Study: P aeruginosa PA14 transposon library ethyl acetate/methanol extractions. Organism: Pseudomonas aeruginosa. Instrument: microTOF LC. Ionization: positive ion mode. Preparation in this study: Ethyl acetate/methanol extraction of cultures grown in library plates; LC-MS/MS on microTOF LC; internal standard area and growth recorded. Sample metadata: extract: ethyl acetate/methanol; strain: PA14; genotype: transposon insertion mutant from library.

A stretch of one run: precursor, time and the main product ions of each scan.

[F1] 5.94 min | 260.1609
m/z 146.065 intensidad 15; m/z 147.066 intensidad 20; m/z 158.096 intensidad 5; m/z 174.052 intensidad 7; m/z 175.065 intensidad 30; m/z 176.071 intensidad 10; m/z 188.068 intensidad 7; m/z 189.077 intensidad 6; m/z 258.171 intensidad 7; m/z 260.164 intensidad 100

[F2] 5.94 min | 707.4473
m/z 135.112 intensidad 15; m/z 153.122 intensidad 21; m/z 157.048 intensidad 14; m/z 163.147 intensidad 47; m/z 181.158 intensidad 72; m/z 199.168 intensidad 100; m/z 201.070 intensidad 16; m/z 227.201 intensidad 36; m/z 257.104 intensidad 15; m/z 275.104 intensidad 14

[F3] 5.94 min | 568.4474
m/z 102.091 intensidad 11; m/z 273.148 intensidad 10; m/z 286.182 intensidad 11; m/z 311.296 intensidad 28; m/z 312.073 intensidad 8; m/z 313.110 intensidad 10; m/z 368.351 intensidad 100; m/z 369.354 intensidad 34; m/z 463.290 intensidad 7; m/z 482.696 intensidad 9

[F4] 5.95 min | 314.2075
m/z 146.056 intensidad 52; m/z 174.061 intensidad 14; m/z 175.061 intensidad 65; m/z 188.073 intensidad 44; m/z 189.083 intensidad 22; m/z 202.083 intensidad 21; m/z 255.135 intensidad 15; m/z 259.111 intensidad 16; m/z 296.327 intensidad 17; m/z 312.362 intensidad 100

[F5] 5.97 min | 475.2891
m/z 147.114 intensidad 7; m/z 211.070 intensidad 4; m/z 251.048 intensidad 67; m/z 252.051 intensidad 8; m/z 307.108 intensidad 100; m/z 308.114 intensidad 6; m/z 309.097 intensidad 7; m/z 363.175 intensidad 59; m/z 364.172 intensidad 24; m/z 419.233 intensidad 7

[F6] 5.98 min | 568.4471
m/z 102.091 intensidad 9; m/z 123.120 intensidad 10; m/z 311.292 intensidad 25; m/z 312.296 intensidad 10; m/z 368.350 intensidad 100; m/z 369.356 intensidad 15; m/z 394.369 intensidad 7; m/z 423.294 intensidad 8; m/z 447.350 intensidad 6; m/z 568.449 intensidad 17

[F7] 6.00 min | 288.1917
m/z 146.060 intensidad 9; m/z 159.066 intensidad 6; m/z 174.051 intensidad 8; m/z 175.064 intensidad 45; m/z 176.069 intensidad 6; m/z 186.055 intensidad 28; m/z 187.055 intensidad 5; m/z 188.070 intensidad 14; m/z 286.179 intensidad 46; m/z 288.196 intensidad 100

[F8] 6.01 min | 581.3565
m/z 239.161 intensidad 25; m/z 298.190 intensidad 11; m/z 357.189 intensidad 20; m/z 385.220 intensidad 24; m/z 411.229 intensidad 17; m/z 435.306 intensidad 39; m/z 436.304 intensidad 16; m/z 437.314 intensidad 10; m/z 525.930 intensidad 10; m/z 581.363 intensidad 100

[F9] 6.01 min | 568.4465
m/z 123.117 intensidad 7; m/z 189.001 intensidad 7; m/z 198.089 intensidad 6; m/z 311.291 intensidad 28; m/z 312.302 intensidad 10; m/z 329.320 intensidad 8; m/z 368.350 intensidad 100; m/z 369.355 intensidad 23; m/z 370.362 intensidad 8; m/z 568.450 intensidad 19

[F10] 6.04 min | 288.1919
m/z 146.060 intensidad 12; m/z 147.067 intensidad 15; m/z 159.066 intensidad 10; m/z 175.061 intensidad 100; m/z 176.070 intensidad 10; m/z 186.055 intensidad 65; m/z 187.060 intensidad 20; m/z 188.072 intensidad 15; m/z 189.077 intensidad 8; m/z 286.182 intensidad 87

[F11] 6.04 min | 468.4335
m/z 102.091 intensidad 8; m/z 226.128 intensidad 6; m/z 284.192 intensidad 8; m/z 311.295 intensidad 45; m/z 312.301 intensidad 20; m/z 328.319 intensidad 7; m/z 368.352 intensidad 100; m/z 369.352 intensidad 25; m/z 394.362 intensidad 11; m/z 431.345 intensidad 5

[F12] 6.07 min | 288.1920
m/z 146.059 intensidad 5; m/z 147.069 intensidad 6; m/z 159.063 intensidad 4; m/z 175.062 intensidad 37; m/z 186.055 intensidad 24; m/z 187.060 intensidad 3; m/z 188.073 intensidad 7; m/z 189.077 intensidad 4; m/z 286.180 intensidad 23; m/z 288.195 intensidad 100

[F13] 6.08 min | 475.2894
m/z 113.945 intensidad 5; m/z 217.133 intensidad 4; m/z 251.047 intensidad 100; m/z 252.047 intensidad 14; m/z 307.109 intensidad 89; m/z 308.107 intensidad 13; m/z 363.171 intensidad 87; m/z 364.168 intensidad 9; m/z 365.181 intensidad 7; m/z 381.173 intensidad 6

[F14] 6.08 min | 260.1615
m/z 106.064 intensidad 12; m/z 147.063 intensidad 19; m/z 149.053 intensidad 8; m/z 159.066 intensidad 14; m/z 175.063 intensidad 86; m/z 176.065 intensidad 11; m/z 186.050 intensidad 25; m/z 188.074 intensidad 11; m/z 258.148 intensidad 9; m/z 260.164 intensidad 100

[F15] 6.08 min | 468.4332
m/z 102.091 intensidad 18; m/z 151.146 intensidad 11; m/z 256.124 intensidad 11; m/z 261.147 intensidad 9; m/z 311.295 intensidad 49; m/z 312.296 intensidad 11; m/z 328.326 intensidad 11; m/z 368.352 intensidad 100; m/z 394.377 intensidad 12; m/z 468.434 intensidad 23

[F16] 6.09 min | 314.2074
m/z 146.059 intensidad 43; m/z 147.067 intensidad 32; m/z 175.062 intensidad 60; m/z 176.066 intensidad 30; m/z 188.069 intensidad 96; m/z 189.077 intensidad 29; m/z 202.087 intensidad 56; m/z 273.153 intensidad 24; m/z 296.322 intensidad 30; m/z 312.363 intensidad 100

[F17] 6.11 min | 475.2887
m/z 146.056 intensidad 6; m/z 147.114 intensidad 11; m/z 251.048 intensidad 99; m/z 252.045 intensidad 13; m/z 307.109 intensidad 100; m/z 308.123 intensidad 7; m/z 337.127 intensidad 6; m/z 363.171 intensidad 90; m/z 364.177 intensidad 12; m/z 473.351 intensidad 6

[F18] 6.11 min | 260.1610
m/z 128.074 intensidad 10; m/z 146.056 intensidad 14; m/z 147.069 intensidad 23; m/z 157.056 intensidad 9; m/z 159.060 intensidad 11; m/z 167.035 intensidad 8; m/z 175.062 intensidad 87; m/z 188.067 intensidad 12; m/z 189.073 intensidad 17; m/z 260.164 intensidad 100

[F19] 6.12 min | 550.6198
m/z 129.050 intensidad 6; m/z 149.139 intensidad 6; m/z 167.145 intensidad 9; m/z 181.156 intensidad 8; m/z 184.076 intensidad 9; m/z 262.157 intensidad 6; m/z 270.186 intensidad 11; m/z 298.351 intensidad 9; m/z 299.353 intensidad 5; m/z 550.625 intensidad 100

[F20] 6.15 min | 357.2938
m/z 81.064 intensidad 32; m/z 135.117 intensidad 56; m/z 159.070 intensidad 100; m/z 183.978 intensidad 34; m/z 248.242 intensidad 51; m/z 331.208 intensidad 39; m/z 339.280 intensidad 42; m/z 340.295 intensidad 40; m/z 354.271 intensidad 42; m/z 357.293 intensidad 39

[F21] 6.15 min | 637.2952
m/z 147.114 intensidad 14; m/z 163.015 intensidad 10; m/z 239.036 intensidad 10; m/z 337.025 intensidad 45; m/z 393.087 intensidad 27; m/z 394.087 intensidad 11; m/z 469.115 intensidad 10; m/z 525.175 intensidad 40; m/z 581.242 intensidad 100; m/z 582.238 intensidad 28

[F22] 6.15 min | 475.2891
m/z 145.003 intensidad 6; m/z 147.114 intensidad 11; m/z 172.115 intensidad 6; m/z 251.048 intensidad 58; m/z 252.049 intensidad 10; m/z 269.052 intensidad 16; m/z 307.112 intensidad 59; m/z 363.171 intensidad 100; m/z 364.175 intensidad 6; m/z 365.171 intensidad 7

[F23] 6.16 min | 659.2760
m/z 163.117 intensidad 20; m/z 259.165 intensidad 21; m/z 260.183 intensidad 11; m/z 267.124 intensidad 100; m/z 323.187 intensidad 75; m/z 324.189 intensidad 18; m/z 415.172 intensidad 19; m/z 471.240 intensidad 32; m/z 527.297 intensidad 13; m/z 659.281 intensidad 49

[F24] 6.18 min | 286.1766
m/z 146.059 intensidad 27; m/z 147.070 intensidad 12; m/z 174.054 intensidad 13; m/z 175.063 intensidad 77; m/z 184.076 intensidad 15; m/z 186.056 intensidad 93; m/z 187.063 intensidad 18; m/z 188.075 intensidad 51; m/z 202.085 intensidad 15; m/z 286.179 intensidad 100

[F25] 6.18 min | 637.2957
m/z 147.110 intensidad 8; m/z 239.037 intensidad 13; m/z 337.019 intensidad 49; m/z 338.019 intensidad 10; m/z 393.083 intensidad 25; m/z 394.090 intensidad 23; m/z 525.180 intensidad 42; m/z 526.187 intensidad 7; m/z 581.246 intensidad 100; m/z 582.239 intensidad 19

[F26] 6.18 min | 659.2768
m/z 259.173 intensidad 13; m/z 267.124 intensidad 32; m/z 272.064 intensidad 9; m/z 323.180 intensidad 21; m/z 324.184 intensidad 17; m/z 325.169 intensidad 10; m/z 330.188 intensidad 13; m/z 401.268 intensidad 12; m/z 415.172 intensidad 15; m/z 659.282 intensidad 100

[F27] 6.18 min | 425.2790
m/z 131.049 intensidad 45; m/z 206.951 intensidad 41; m/z 282.936 intensidad 38; m/z 289.009 intensidad 100; m/z 299.998 intensidad 33; m/z 314.217 intensidad 33; m/z 332.997 intensidad 37; m/z 381.385 intensidad 47; m/z 383.005 intensidad 32; m/z 383.242 intensidad 33

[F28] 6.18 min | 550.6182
m/z 83.044 intensidad 34; m/z 158.064 intensidad 30; m/z 160.058 intensidad 36; m/z 185.104 intensidad 32; m/z 207.052 intensidad 26; m/z 250.191 intensidad 31; m/z 270.192 intensidad 77; m/z 288.085 intensidad 41; m/z 298.346 intensidad 100; m/z 328.083 intensidad 26

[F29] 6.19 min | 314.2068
m/z 158.056 intensidad 9; m/z 162.048 intensidad 10; m/z 174.052 intensidad 9; m/z 175.062 intensidad 13; m/z 176.065 intensidad 19; m/z 188.071 intensidad 39; m/z 189.086 intensidad 11; m/z 296.333 intensidad 13; m/z 312.366 intensidad 48; m/z 314.210 intensidad 100

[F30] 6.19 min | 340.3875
m/z 123.896 intensidad 10; m/z 174.052 intensidad 6; m/z 175.062 intensidad 6; m/z 186.068 intensidad 6; m/z 238.219 intensidad 6; m/z 240.230 intensidad 20; m/z 247.256 intensidad 7; m/z 256.890 intensidad 8; m/z 289.124 intensidad 6; m/z 340.392 intensidad 100

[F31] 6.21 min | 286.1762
m/z 146.060 intensidad 17; m/z 174.055 intensidad 13; m/z 175.062 intensidad 55; m/z 184.079 intensidad 10; m/z 186.054 intensidad 68; m/z 187.064 intensidad 8; m/z 188.069 intensidad 17; m/z 200.070 intensidad 10; m/z 202.088 intensidad 8; m/z 286.180 intensidad 100

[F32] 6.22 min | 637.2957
m/z 147.038 intensidad 6; m/z 147.115 intensidad 21; m/z 295.105 intensidad 10; m/z 337.025 intensidad 46; m/z 393.082 intensidad 32; m/z 394.093 intensidad 8; m/z 525.180 intensidad 23; m/z 526.178 intensidad 7; m/z 581.238 intensidad 100; m/z 582.241 intensidad 31

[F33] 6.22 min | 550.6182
m/z 94.937 intensidad 4; m/z 167.093 intensidad 4; m/z 203.100 intensidad 4; m/z 236.167 intensidad 5; m/z 270.175 intensidad 8; m/z 272.207 intensidad 4; m/z 298.350 intensidad 20; m/z 313.212 intensidad 4; m/z 335.222 intensidad 4; m/z 550.624 intensidad 100

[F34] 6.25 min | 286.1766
m/z 146.057 intensidad 14; m/z 174.051 intensidad 10; m/z 175.061 intensidad 77; m/z 176.064 intensidad 12; m/z 184.074 intensidad 12; m/z 186.055 intensidad 63; m/z 187.057 intensidad 14; m/z 188.065 intensidad 11; m/z 200.074 intensidad 8; m/z 286.180 intensidad 100

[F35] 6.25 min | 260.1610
m/z 109.098 intensidad 15; m/z 124.145 intensidad 16; m/z 146.059 intensidad 30; m/z 147.065 intensidad 56; m/z 159.068 intensidad 27; m/z 160.066 intensidad 14; m/z 172.073 intensidad 21; m/z 175.064 intensidad 100; m/z 176.065 intensidad 26; m/z 186.067 intensidad 19

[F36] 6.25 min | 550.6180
m/z 233.082 intensidad 3; m/z 244.128 intensidad 3; m/z 260.169 intensidad 5; m/z 291.187 intensidad 4; m/z 298.344 intensidad 18; m/z 305.020 intensidad 3; m/z 410.101 intensidad 6; m/z 465.240 intensidad 4; m/z 525.287 intensidad 3; m/z 550.625 intensidad 100

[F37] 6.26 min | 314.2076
m/z 146.056 intensidad 18; m/z 147.065 intensidad 14; m/z 174.052 intensidad 25; m/z 175.061 intensidad 47; m/z 176.069 intensidad 32; m/z 186.056 intensidad 16; m/z 260.066 intensidad 15; m/z 296.342 intensidad 15; m/z 312.356 intensidad 30; m/z 314.212 intensidad 100

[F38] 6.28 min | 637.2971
m/z 147.115 intensidad 13; m/z 337.023 intensidad 65; m/z 393.083 intensidad 45; m/z 394.088 intensidad 9; m/z 469.120 intensidad 10; m/z 525.180 intensidad 43; m/z 526.181 intensidad 8; m/z 581.240 intensidad 100; m/z 582.250 intensidad 27; m/z 637.302 intensidad 26

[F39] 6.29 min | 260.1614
m/z 130.066 intensidad 9; m/z 146.056 intensidad 9; m/z 147.064 intensidad 15; m/z 160.074 intensidad 9; m/z 175.060 intensidad 61; m/z 176.068 intensidad 21; m/z 188.070 intensidad 18; m/z 189.071 intensidad 18; m/z 198.089 intensidad 9; m/z 260.165 intensidad 100

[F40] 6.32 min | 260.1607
m/z 119.070 intensidad 14; m/z 146.062 intensidad 28; m/z 147.066 intensidad 24; m/z 159.068 intensidad 24; m/z 173.078 intensidad 13; m/z 175.062 intensidad 100; m/z 176.062 intensidad 20; m/z 186.062 intensidad 13; m/z 188.071 intensidad 35; m/z 258.147 intensidad 20

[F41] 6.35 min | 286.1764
m/z 146.057 intensidad 28; m/z 175.059 intensidad 51; m/z 176.068 intensidad 13; m/z 186.056 intensidad 81; m/z 187.057 intensidad 17; m/z 188.067 intensidad 17; m/z 202.087 intensidad 13; m/z 272.204 intensidad 20; m/z 273.208 intensidad 24; m/z 286.181 intensidad 100

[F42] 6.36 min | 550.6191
m/z 173.078 intensidad 26; m/z 191.136 intensidad 22; m/z 205.058 intensidad 23; m/z 270.311 intensidad 23; m/z 296.333 intensidad 22; m/z 298.347 intensidad 100; m/z 299.259 intensidad 20; m/z 308.156 intensidad 23; m/z 518.337 intensidad 24; m/z 531.132 intensidad 22

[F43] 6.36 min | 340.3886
m/z 123.124 intensidad 51; m/z 140.140 intensidad 46; m/z 154.067 intensidad 44; m/z 175.063 intensidad 100; m/z 186.052 intensidad 60; m/z 217.048 intensidad 40; m/z 222.073 intensidad 40; m/z 241.090 intensidad 63; m/z 267.103 intensidad 47; m/z 322.187 intensidad 56

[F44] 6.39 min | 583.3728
m/z 169.044 intensidad 7; m/z 219.176 intensidad 6; m/z 239.162 intensidad 16; m/z 240.161 intensidad 6; m/z 270.182 intensidad 9; m/z 368.351 intensidad 34; m/z 385.215 intensidad 15; m/z 437.324 intensidad 55; m/z 438.328 intensidad 14; m/z 583.379 intensidad 100

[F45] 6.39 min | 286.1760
m/z 146.062 intensidad 7; m/z 174.054 intensidad 8; m/z 175.061 intensidad 38; m/z 176.068 intensidad 11; m/z 186.054 intensidad 50; m/z 188.071 intensidad 13; m/z 189.081 intensidad 7; m/z 202.081 intensidad 7; m/z 272.204 intensidad 14; m/z 286.179 intensidad 100

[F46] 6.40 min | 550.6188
m/z 157.160 intensidad 19; m/z 211.154 intensidad 20; m/z 260.169 intensidad 22; m/z 276.158 intensidad 22; m/z 298.344 intensidad 100; m/z 299.354 intensidad 22; m/z 314.217 intensidad 27; m/z 331.215 intensidad 21; m/z 485.263 intensidad 20; m/z 548.856 intensidad 34

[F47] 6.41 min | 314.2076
m/z 146.067 intensidad 10; m/z 147.067 intensidad 16; m/z 159.065 intensidad 12; m/z 173.070 intensidad 12; m/z 174.052 intensidad 25; m/z 175.060 intensidad 16; m/z 188.072 intensidad 17; m/z 202.084 intensidad 12; m/z 296.322 intensidad 12; m/z 314.210 intensidad 100

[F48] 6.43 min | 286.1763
m/z 146.058 intensidad 22; m/z 147.067 intensidad 20; m/z 159.069 intensidad 13; m/z 174.059 intensidad 14; m/z 175.061 intensidad 87; m/z 186.054 intensidad 100; m/z 187.058 intensidad 22; m/z 188.069 intensidad 26; m/z 189.072 intensidad 10; m/z 272.199 intensidad 15

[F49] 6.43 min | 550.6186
m/z 173.137 intensidad 4; m/z 220.177 intensidad 3; m/z 295.167 intensidad 4; m/z 298.347 intensidad 15; m/z 299.354 intensidad 4; m/z 307.150 intensidad 4; m/z 313.205 intensidad 4; m/z 314.205 intensidad 5; m/z 535.357 intensidad 3; m/z 550.626 intensidad 100

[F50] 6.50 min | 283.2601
m/z 101.057 intensidad 16; m/z 102.091 intensidad 17; m/z 106.064 intensidad 16; m/z 146.064 intensidad 18; m/z 160.074 intensidad 17; m/z 175.065 intensidad 16; m/z 184.076 intensidad 17; m/z 186.055 intensidad 100; m/z 205.199 intensidad 17; m/z 238.121 intensidad 16

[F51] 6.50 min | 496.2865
m/z 152.151 intensidad 4; m/z 236.128 intensidad 4; m/z 257.084 intensidad 5; m/z 327.218 intensidad 5; m/z 339.223 intensidad 4; m/z 357.232 intensidad 4; m/z 419.683 intensidad 7; m/z 493.324 intensidad 5; m/z 494.561 intensidad 25; m/z 496.294 intensidad 100

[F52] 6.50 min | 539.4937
m/z 149.133 intensidad 39; m/z 239.233 intensidad 24; m/z 247.246 intensidad 44; m/z 257.244 intensidad 58; m/z 265.253 intensidad 67; m/z 266.253 intensidad 17; m/z 275.256 intensidad 17; m/z 496.293 intensidad 100; m/z 497.292 intensidad 58; m/z 503.476 intensidad 18

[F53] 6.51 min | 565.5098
m/z 109.098 intensidad 14; m/z 139.110 intensidad 14; m/z 149.131 intensidad 16; m/z 153.126 intensidad 17; m/z 157.126 intensidad 13; m/z 163.147 intensidad 34; m/z 247.245 intensidad 44; m/z 265.253 intensidad 100; m/z 294.061 intensidad 66; m/z 323.195 intensidad 14

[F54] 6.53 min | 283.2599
m/z 107.084 intensidad 25; m/z 121.102 intensidad 37; m/z 163.112 intensidad 27; m/z 172.073 intensidad 21; m/z 175.064 intensidad 48; m/z 177.160 intensidad 16; m/z 185.078 intensidad 17; m/z 186.055 intensidad 100; m/z 202.085 intensidad 25; m/z 226.099 intensidad 55

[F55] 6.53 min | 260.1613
m/z 147.067 intensidad 12; m/z 159.068 intensidad 12; m/z 162.052 intensidad 5; m/z 172.078 intensidad 6; m/z 175.059 intensidad 33; m/z 184.073 intensidad 5; m/z 186.056 intensidad 6; m/z 188.071 intensidad 16; m/z 231.082 intensidad 5; m/z 260.164 intensidad 100

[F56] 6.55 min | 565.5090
m/z 95.084 intensidad 9; m/z 125.134 intensidad 8; m/z 163.147 intensidad 9; m/z 167.142 intensidad 7; m/z 228.184 intensidad 6; m/z 247.241 intensidad 7; m/z 265.253 intensidad 17; m/z 266.062 intensidad 7; m/z 294.057 intensidad 100; m/z 295.064 intensidad 13

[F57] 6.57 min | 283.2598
m/z 105.066 intensidad 6; m/z 119.087 intensidad 10; m/z 163.116 intensidad 9; m/z 175.058 intensidad 7; m/z 180.078 intensidad 7; m/z 186.054 intensidad 31; m/z 189.080 intensidad 8; m/z 198.089 intensidad 10; m/z 226.098 intensidad 100; m/z 227.098 intensidad 25

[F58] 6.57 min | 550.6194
m/z 235.130 intensidad 1; m/z 272.127 intensidad 1; m/z 298.350 intensidad 14; m/z 315.178 intensidad 2; m/z 326.169 intensidad 1; m/z 414.956 intensidad 1; m/z 527.130 intensidad 1; m/z 548.489 intensidad 2; m/z 548.623 intensidad 2; m/z 550.627 intensidad 100

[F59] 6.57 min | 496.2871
m/z 172.115 intensidad 4; m/z 267.009 intensidad 3; m/z 269.118 intensidad 6; m/z 298.355 intensidad 5; m/z 309.859 intensidad 4; m/z 332.230 intensidad 3; m/z 337.244 intensidad 5; m/z 396.385 intensidad 4; m/z 494.565 intensidad 12; m/z 496.295 intensidad 100

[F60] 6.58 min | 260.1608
m/z 147.062 intensidad 7; m/z 159.068 intensidad 10; m/z 161.043 intensidad 4; m/z 163.064 intensidad 4; m/z 175.065 intensidad 58; m/z 176.062 intensidad 13; m/z 186.059 intensidad 5; m/z 188.075 intensidad 11; m/z 189.080 intensidad 8; m/z 260.164 intensidad 100

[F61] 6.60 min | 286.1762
m/z 146.060 intensidad 21; m/z 175.062 intensidad 95; m/z 176.063 intensidad 13; m/z 184.079 intensidad 14; m/z 186.055 intensidad 100; m/z 187.059 intensidad 15; m/z 188.070 intensidad 20; m/z 189.080 intensidad 17; m/z 200.066 intensidad 13; m/z 284.297 intensidad 50

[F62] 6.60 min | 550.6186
m/z 71.079 intensidad 2; m/z 196.076 intensidad 1; m/z 260.198 intensidad 1; m/z 296.333 intensidad 4; m/z 298.347 intensidad 13; m/z 299.352 intensidad 2; m/z 308.044 intensidad 1; m/z 326.193 intensidad 2; m/z 379.148 intensidad 1; m/z 550.626 intensidad 100

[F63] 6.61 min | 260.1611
m/z 133.049 intensidad 9; m/z 147.067 intensidad 8; m/z 158.056 intensidad 8; m/z 162.056 intensidad 6; m/z 175.063 intensidad 41; m/z 176.068 intensidad 7; m/z 188.069 intensidad 6; m/z 202.084 intensidad 7; m/z 258.150 intensidad 5; m/z 260.164 intensidad 100

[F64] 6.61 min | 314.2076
m/z 130.066 intensidad 10; m/z 146.060 intensidad 24; m/z 161.043 intensidad 20; m/z 174.054 intensidad 14; m/z 175.066 intensidad 14; m/z 186.058 intensidad 24; m/z 188.068 intensidad 19; m/z 200.068 intensidad 11; m/z 312.365 intensidad 11; m/z 314.211 intensidad 100

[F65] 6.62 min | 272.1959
m/z 103.993 intensidad 9; m/z 123.117 intensidad 12; m/z 159.066 intensidad 39; m/z 172.075 intensidad 24; m/z 175.062 intensidad 19; m/z 176.068 intensidad 10; m/z 184.076 intensidad 39; m/z 185.082 intensidad 15; m/z 270.186 intensidad 80; m/z 272.198 intensidad 100

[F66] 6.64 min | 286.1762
m/z 146.057 intensidad 21; m/z 147.067 intensidad 14; m/z 174.059 intensidad 19; m/z 175.061 intensidad 71; m/z 186.056 intensidad 63; m/z 188.067 intensidad 27; m/z 200.074 intensidad 11; m/z 201.079 intensidad 19; m/z 202.086 intensidad 11; m/z 286.178 intensidad 100

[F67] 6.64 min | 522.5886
m/z 97.098 intensidad 5; m/z 167.143 intensidad 9; m/z 270.315 intensidad 7; m/z 271.318 intensidad 8; m/z 298.343 intensidad 8; m/z 299.358 intensidad 7; m/z 327.218 intensidad 5; m/z 359.247 intensidad 6; m/z 391.396 intensidad 6; m/z 522.595 intensidad 100

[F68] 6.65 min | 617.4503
m/z 130.153 intensidad 51; m/z 141.123 intensidad 90; m/z 193.089 intensidad 59; m/z 286.178 intensidad 100; m/z 287.123 intensidad 57; m/z 314.138 intensidad 61; m/z 329.077 intensidad 71; m/z 417.257 intensidad 59; m/z 525.404 intensidad 71; m/z 578.253 intensidad 71

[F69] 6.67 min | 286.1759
m/z 159.069 intensidad 14; m/z 174.056 intensidad 23; m/z 175.063 intensidad 71; m/z 186.053 intensidad 100; m/z 187.054 intensidad 9; m/z 188.075 intensidad 18; m/z 198.090 intensidad 8; m/z 200.069 intensidad 10; m/z 202.085 intensidad 14; m/z 212.109 intensidad 7

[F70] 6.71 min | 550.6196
m/z 211.145 intensidad 11; m/z 258.158 intensidad 10; m/z 296.334 intensidad 16; m/z 298.351 intensidad 100; m/z 299.350 intensidad 37; m/z 410.488 intensidad 10; m/z 465.268 intensidad 12; m/z 477.571 intensidad 13; m/z 511.290 intensidad 40; m/z 547.582 intensidad 13

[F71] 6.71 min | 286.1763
m/z 146.059 intensidad 21; m/z 147.064 intensidad 8; m/z 175.062 intensidad 68; m/z 186.054 intensidad 85; m/z 187.058 intensidad 14; m/z 188.068 intensidad 21; m/z 198.087 intensidad 10; m/z 202.080 intensidad 8; m/z 203.091 intensidad 8; m/z 286.180 intensidad 100

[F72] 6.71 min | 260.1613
m/z 147.068 intensidad 7; m/z 159.066 intensidad 12; m/z 160.066 intensidad 6; m/z 162.048 intensidad 5; m/z 173.078 intensidad 5; m/z 175.062 intensidad 45; m/z 188.071 intensidad 6; m/z 189.077 intensidad 5; m/z 258.149 intensidad 11; m/z 260.163 intensidad 100

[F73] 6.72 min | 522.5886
m/z 161.068 intensidad 2; m/z 270.314 intensidad 12; m/z 298.347 intensidad 6; m/z 393.366 intensidad 4; m/z 467.239 intensidad 6; m/z 479.264 intensidad 18; m/z 480.273 intensidad 5; m/z 481.292 intensidad 3; m/z 520.277 intensidad 5; m/z 522.595 intensidad 100

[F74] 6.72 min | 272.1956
m/z 130.058 intensidad 36; m/z 159.065 intensidad 100; m/z 172.074 intensidad 64; m/z 173.078 intensidad 30; m/z 175.063 intensidad 46; m/z 184.076 intensidad 82; m/z 185.080 intensidad 62; m/z 186.093 intensidad 71; m/z 198.098 intensidad 34; m/z 270.185 intensidad 95

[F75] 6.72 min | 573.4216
m/z 175.063 intensidad 77; m/z 178.155 intensidad 42; m/z 213.178 intensidad 37; m/z 286.177 intensidad 62; m/z 288.197 intensidad 100; m/z 299.182 intensidad 37; m/z 326.213 intensidad 54; m/z 357.196 intensidad 42; m/z 411.212 intensidad 38; m/z 518.226 intensidad 45

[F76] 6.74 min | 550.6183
m/z 119.091 intensidad 1; m/z 296.336 intensidad 1; m/z 298.346 intensidad 11; m/z 299.346 intensidad 2; m/z 326.734 intensidad 1; m/z 464.168 intensidad 1; m/z 500.275 intensidad 1; m/z 511.294 intensidad 1; m/z 548.617 intensidad 1; m/z 550.626 intensidad 100

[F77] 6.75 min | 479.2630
m/z 139.040 intensidad 7; m/z 172.115 intensidad 9; m/z 178.138 intensidad 10; m/z 249.164 intensidad 6; m/z 265.107 intensidad 6; m/z 314.205 intensidad 6; m/z 363.178 intensidad 7; m/z 436.253 intensidad 6; m/z 477.348 intensidad 6; m/z 479.266 intensidad 100

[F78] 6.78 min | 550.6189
m/z 229.148 intensidad 1; m/z 260.159 intensidad 1; m/z 270.195 intensidad 1; m/z 288.200 intensidad 1; m/z 296.322 intensidad 2; m/z 298.348 intensidad 17; m/z 299.348 intensidad 3; m/z 300.340 intensidad 1; m/z 481.954 intensidad 1; m/z 550.627 intensidad 100

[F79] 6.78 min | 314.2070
m/z 107.084 intensidad 28; m/z 158.152 intensidad 27; m/z 174.061 intensidad 28; m/z 175.065 intensidad 96; m/z 176.068 intensidad 43; m/z 188.070 intensidad 100; m/z 228.087 intensidad 26; m/z 229.099 intensidad 32; m/z 244.138 intensidad 28; m/z 296.326 intensidad 26

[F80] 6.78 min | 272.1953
m/z 142.063 intensidad 10; m/z 147.067 intensidad 11; m/z 159.066 intensidad 90; m/z 172.077 intensidad 19; m/z 184.076 intensidad 27; m/z 185.078 intensidad 25; m/z 202.079 intensidad 13; m/z 259.203 intensidad 12; m/z 270.186 intensidad 100; m/z 270.321 intensidad 15

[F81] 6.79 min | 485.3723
m/z 189.132 intensidad 7; m/z 247.195 intensidad 6; m/z 302.221 intensidad 7; m/z 304.196 intensidad 7; m/z 334.266 intensidad 6; m/z 337.185 intensidad 7; m/z 468.435 intensidad 8; m/z 483.229 intensidad 8; m/z 483.341 intensidad 9; m/z 485.375 intensidad 100

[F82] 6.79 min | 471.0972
m/z 116.050 intensidad 30; m/z 128.139 intensidad 9; m/z 136.102 intensidad 12; m/z 172.114 intensidad 100; m/z 191.127 intensidad 11; m/z 233.160 intensidad 10; m/z 247.145 intensidad 10; m/z 256.205 intensidad 11; m/z 288.203 intensidad 9; m/z 315.212 intensidad 8

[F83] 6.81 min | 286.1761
m/z 162.054 intensidad 10; m/z 174.055 intensidad 9; m/z 175.062 intensidad 74; m/z 176.068 intensidad 7; m/z 186.055 intensidad 100; m/z 187.055 intensidad 9; m/z 188.069 intensidad 29; m/z 200.073 intensidad 7; m/z 202.083 intensidad 14; m/z 284.206 intensidad 7

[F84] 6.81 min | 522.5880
m/z 219.072 intensidad 3; m/z 270.315 intensidad 11; m/z 271.323 intensidad 2; m/z 276.164 intensidad 2; m/z 296.344 intensidad 2; m/z 298.350 intensidad 7; m/z 299.358 intensidad 3; m/z 334.184 intensidad 2; m/z 370.976 intensidad 2; m/z 522.596 intensidad 100

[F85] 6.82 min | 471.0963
m/z 116.054 intensidad 24; m/z 117.061 intensidad 13; m/z 142.101 intensidad 14; m/z 172.114 intensidad 100; m/z 173.122 intensidad 22; m/z 174.094 intensidad 9; m/z 195.149 intensidad 16; m/z 286.022 intensidad 11; m/z 356.305 intensidad 11; m/z 427.264 intensidad 9

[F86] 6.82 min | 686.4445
m/z 184.091 intensidad 9; m/z 227.164 intensidad 11; m/z 242.111 intensidad 8; m/z 258.148 intensidad 10; m/z 260.169 intensidad 8; m/z 288.188 intensidad 9; m/z 302.232 intensidad 11; m/z 365.240 intensidad 8; m/z 570.302 intensidad 8; m/z 686.450 intensidad 100

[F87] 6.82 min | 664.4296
m/z 133.093 intensidad 9; m/z 144.068 intensidad 12; m/z 180.108 intensidad 8; m/z 199.159 intensidad 13; m/z 286.187 intensidad 26; m/z 288.191 intensidad 12; m/z 542.949 intensidad 8; m/z 563.367 intensidad 9; m/z 624.537 intensidad 9; m/z 664.439 intensidad 100

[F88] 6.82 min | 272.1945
m/z 159.067 intensidad 74; m/z 160.071 intensidad 28; m/z 172.080 intensidad 36; m/z 173.078 intensidad 43; m/z 175.063 intensidad 51; m/z 184.077 intensidad 79; m/z 185.079 intensidad 21; m/z 186.094 intensidad 17; m/z 201.070 intensidad 22; m/z 270.188 intensidad 100

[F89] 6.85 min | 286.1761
m/z 147.063 intensidad 10; m/z 162.050 intensidad 8; m/z 174.057 intensidad 9; m/z 175.062 intensidad 54; m/z 176.075 intensidad 11; m/z 186.055 intensidad 55; m/z 187.058 intensidad 8; m/z 188.069 intensidad 33; m/z 202.086 intensidad 12; m/z 286.180 intensidad 100

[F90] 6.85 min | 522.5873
m/z 268.302 intensidad 17; m/z 270.312 intensidad 55; m/z 271.315 intensidad 42; m/z 275.116 intensidad 48; m/z 298.349 intensidad 100; m/z 299.356 intensidad 16; m/z 347.172 intensidad 28; m/z 391.206 intensidad 15; m/z 424.370 intensidad 15; m/z 479.355 intensidad 17

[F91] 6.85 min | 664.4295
m/z 73.065 intensidad 6; m/z 133.085 intensidad 6; m/z 287.187 intensidad 6; m/z 295.949 intensidad 6; m/z 298.179 intensidad 6; m/z 301.147 intensidad 7; m/z 428.305 intensidad 6; m/z 619.735 intensidad 6; m/z 621.513 intensidad 7; m/z 664.438 intensidad 100

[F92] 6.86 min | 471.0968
m/z 116.053 intensidad 10; m/z 172.114 intensidad 100; m/z 173.120 intensidad 6; m/z 187.147 intensidad 9; m/z 218.007 intensidad 8; m/z 254.047 intensidad 7; m/z 369.263 intensidad 7; m/z 420.309 intensidad 8; m/z 469.362 intensidad 15; m/z 471.103 intensidad 13

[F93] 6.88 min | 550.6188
m/z 86.098 intensidad 7; m/z 123.117 intensidad 5; m/z 203.145 intensidad 7; m/z 239.125 intensidad 7; m/z 270.187 intensidad 9; m/z 296.327 intensidad 6; m/z 298.349 intensidad 100; m/z 299.353 intensidad 28; m/z 505.320 intensidad 6; m/z 548.607 intensidad 14

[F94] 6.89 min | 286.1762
m/z 146.058 intensidad 12; m/z 175.061 intensidad 37; m/z 176.065 intensidad 9; m/z 186.054 intensidad 74; m/z 187.063 intensidad 9; m/z 188.074 intensidad 20; m/z 200.066 intensidad 9; m/z 201.077 intensidad 8; m/z 202.089 intensidad 9; m/z 286.180 intensidad 100

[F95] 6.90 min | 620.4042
m/z 107.071 intensidad 7; m/z 133.085 intensidad 16; m/z 178.061 intensidad 6; m/z 297.354 intensidad 8; m/z 311.319 intensidad 7; m/z 341.177 intensidad 7; m/z 385.303 intensidad 8; m/z 464.800 intensidad 12; m/z 471.102 intensidad 7; m/z 620.412 intensidad 100

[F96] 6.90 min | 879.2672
m/z 116.052 intensidad 7; m/z 128.145 intensidad 4; m/z 172.114 intensidad 23; m/z 286.034 intensidad 5; m/z 471.105 intensidad 100; m/z 472.101 intensidad 20; m/z 473.102 intensidad 41; m/z 474.102 intensidad 6; m/z 475.094 intensidad 5

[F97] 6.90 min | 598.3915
m/z 144.076 intensidad 50; m/z 166.089 intensidad 53; m/z 261.157 intensidad 51; m/z 287.166 intensidad 49; m/z 288.182 intensidad 57; m/z 295.193 intensidad 50; m/z 375.167 intensidad 50; m/z 422.245 intensidad 51; m/z 515.361 intensidad 64; m/z 596.288 intensidad 100

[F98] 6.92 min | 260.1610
m/z 120.067 intensidad 3; m/z 146.060 intensidad 4; m/z 147.067 intensidad 13; m/z 159.066 intensidad 7; m/z 175.063 intensidad 35; m/z 176.071 intensidad 4; m/z 186.058 intensidad 5; m/z 188.069 intensidad 10; m/z 258.144 intensidad 4; m/z 260.164 intensidad 100

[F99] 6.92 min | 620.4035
m/z 166.089 intensidad 7; m/z 177.110 intensidad 12; m/z 270.185 intensidad 6; m/z 286.184 intensidad 7; m/z 288.193 intensidad 7; m/z 303.141 intensidad 7; m/z 525.433 intensidad 6; m/z 531.338 intensidad 7; m/z 576.188 intensidad 7; m/z 620.411 intensidad 100

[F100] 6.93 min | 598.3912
m/z 61.905 intensidad 7; m/z 85.101 intensidad 7; m/z 87.047 intensidad 6; m/z 166.094 intensidad 7; m/z 177.110 intensidad 9; m/z 260.159 intensidad 8; m/z 333.183 intensidad 11; m/z 377.209 intensidad 8; m/z 596.289 intensidad 89; m/z 598.396 intensidad 100
